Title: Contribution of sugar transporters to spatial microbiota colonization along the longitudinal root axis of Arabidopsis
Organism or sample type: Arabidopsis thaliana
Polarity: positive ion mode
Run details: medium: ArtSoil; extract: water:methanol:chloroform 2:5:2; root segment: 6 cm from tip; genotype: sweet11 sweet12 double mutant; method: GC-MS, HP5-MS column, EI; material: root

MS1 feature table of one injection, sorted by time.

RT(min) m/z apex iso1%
14.75 132.0 7.5e3 -
14.75 331.1 6.3e3 -
14.75 268.1 6.0e3 -
14.75 235.1 5.7e3 -
14.75 113.0 5.4e3 -
14.75 214.1 4.5e3 -
14.75 144.0 4.4e3 -
14.75 259.1 4.3e3 -
14.75 87.0 4.2e3 -
14.75 240.1 4.2e3 -
14.75 448.2 4.2e3 44
14.75 209.1 3.8e3 -
14.75 141.0 3.6e3 -
14.75 248.1 3.5e3 -
14.75 336.1 3.5e3 31
14.75 433.2 3.2e3 -
14.75 389.1 3.1e3 -
14.75 198.0 3.0e3 -
14.75 61.0 2.8e3 -
14.75 97.0 2.7e3 -
14.75 316.1 2.5e3 -
14.75 241.0 2.5e3 -
14.75 152.0 2.4e3 -
14.75 360.1 2.3e3 -
14.75 286.1 2.3e3 -
14.75 111.0 2.2e3 -
14.75 185.0 2.1e3 -
14.75 180.0 2.1e3 -
14.75 272.0 2.0e3 -
14.75 232.1 1.8e4 -
14.75 300.1 1.8e4 27
14.75 278.1 1.5e4 -
14.75 376.2 1.4e4 33
14.75 114.0 1.3e4 -
14.75 343.1 1.1e4 -
14.75 186.1 1.1e4 -
14.75 466.2 9.9e3 40
14.75 83.0 9.6e3 -
14.75 332.1 9.1e3 -
14.75 202.1 8.7e3 -
14.75 344.1 8.4e3 -
14.75 464.2 8.2e3 42
14.75 302.1 8.0e3 -
14.75 256.1 7.7e3 -
14.75 270.1 6.1e3 -
14.75 358.1 6.0e3 -
14.75 390.2 5.3e3 37
14.75 345.1 5.3e3 -
14.75 82.0 4.8e3 -
14.75 304.1 4.7e3 -
14.75 242.1 4.5e3 -
14.75 260.1 4.5e3 -
14.75 290.1 3.8e3 -
14.75 261.1 3.7e3 -
14.75 334.1 3.6e3 -
14.75 70.0 3.6e3 -
14.75 359.1 3.2e3 -
14.75 303.1 3.2e3 -
14.75 257.1 3.0e3 -
14.75 168.0 3.0e3 -
14.75 554.3 2.9e3 49
14.75 346.1 2.9e3 -
14.75 422.2 2.3e3 40
14.75 254.0 2.1e3 -
14.76 187.0 4.2e3 -
14.76 84.0 4.0e3 -
14.76 196.0 2.4e3 -
14.76 393.1 2.2e3 -
14.79 227.1 2.5e3 -
14.80 434.3 7.1e3 -
14.80 258.1 2.7e3 -
14.80 200.1 1.3e4 -
14.80 228.1 1.1e4 -
14.80 86.0 8.4e3 -
14.80 140.0 6.9e3 -
14.80 329.2 6.0e3 -
14.80 214.1 4.6e3 -
14.80 88.0 4.4e3 -
14.80 435.3 3.9e3 -
14.80 112.0 3.0e3 -
14.80 272.1 2.5e3 -
14.80 419.2 2.5e3 43
14.81 188.1 1.1e4 -
14.81 273.1 3.9e3 -
14.81 330.2 3.3e3 -
14.81 436.2 2.1e3 45
14.81 428.2 4.5e3 -
14.81 519.3 4.1e3 49
14.81 403.2 3.3e3 -
14.81 429.2 2.8e3 46
14.81 518.3 7.5e3 -
14.82 155.1 9.4e3 -
14.82 254.1 1.5e4 29
14.82 303.1 5.4e3 -
14.82 356.1 2.4e3 -
14.86 242.0 3.1e3 -
14.86 389.1 2.3e3 40
14.88 299.2 8.9e3 -
14.88 145.0 3.6e3 -
14.89 228.0 2.9e3 -
